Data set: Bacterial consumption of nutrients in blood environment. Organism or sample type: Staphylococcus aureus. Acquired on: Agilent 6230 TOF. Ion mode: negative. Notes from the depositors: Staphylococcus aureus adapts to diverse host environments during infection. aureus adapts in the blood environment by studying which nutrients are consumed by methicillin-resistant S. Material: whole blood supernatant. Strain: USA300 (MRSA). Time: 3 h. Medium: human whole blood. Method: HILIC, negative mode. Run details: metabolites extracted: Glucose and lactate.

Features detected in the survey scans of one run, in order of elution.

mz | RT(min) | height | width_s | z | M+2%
128.972 | 18.64 | 1.4e4 | 34 | - | -
234.916 | 18.64 | 9.7e3 | 182 | - | -
294.947 | 18.66 | 8.1e3 | 53 | - | -
1038.007 | 18.67 | 9.6e3 | 35 | - | -
446.882 | 18.67 | 7.2e3 | 32 | - | -
338.899 | 18.67 | 6.5e3 | 11 | - | -
211.962 | 18.69 | 9.3e3 | 27 | - | -
326.907 | 18.69 | 6.8e3 | 62 | - | -
216.936 | 18.71 | 1.1e4 | 9 | - | -
290.941 | 18.71 | 1.0e4 | 11 | - | -
362.932 | 18.71 | 9.4e3 | 60 | - | -
190.930 | 18.71 | 7.2e3 | 21 | - | -
400.898 | 18.71 | 6.8e3 | 32 | - | -
284.947 | 18.71 | 6.4e3 | 10 | - | -
424.893 | 18.71 | 6.2e3 | 15 | - | -
362.883 | 18.72 | 1.3e4 | 7 | - | -
206.960 | 18.72 | 7.5e3 | 13 | - | -
155.008 | 18.74 | 3.2e4 | 8 | - | -
209.958 | 18.74 | 1.8e4 | 11 | - | -
136.863 | 18.76 | 9.0e3 | 476 | - | -
407.900 | 18.76 | 6.9e3 | 140 | - | -
506.868 | 18.77 | 7.0e3 | 9 | - | -
262.930 | 18.79 | 9.0e3 | 10 | - | -
236.951 | 18.79 | 8.2e3 | 25 | - | -
1035.795 | 18.79 | 6.9e3 | 11 | - | -
484.869 | 18.79 | 6.5e3 | 24 | - | -
424.889 | 18.81 | 6.7e3 | 30 | - | -
444.885 | 18.82 | 6.8e3 | 7 | - | -
446.873 | 18.84 | 6.1e3 | 8 | - | -
281.005 | 18.86 | 9.4e3 | 19 | - | -
522.832 | 18.86 | 7.5e3 | 18 | - | -
221.957 | 18.86 | 7.2e3 | 123 | - | -
294.894 | 18.87 | 6.9e3 | 23 | - | -
460.867 | 18.89 | 7.3e3 | 23 | - | -
216.935 | 18.91 | 1.3e4 | 64 | - | -
294.924 | 18.91 | 7.5e3 | 9 | - | -
90.133 | 18.92 | 1.5e4 | 6 | - | -
362.881 | 18.92 | 1.4e4 | 28 | - | -
532.832 | 18.92 | 6.6e3 | 47 | - | -
262.931 | 18.94 | 7.9e3 | 8 | - | -
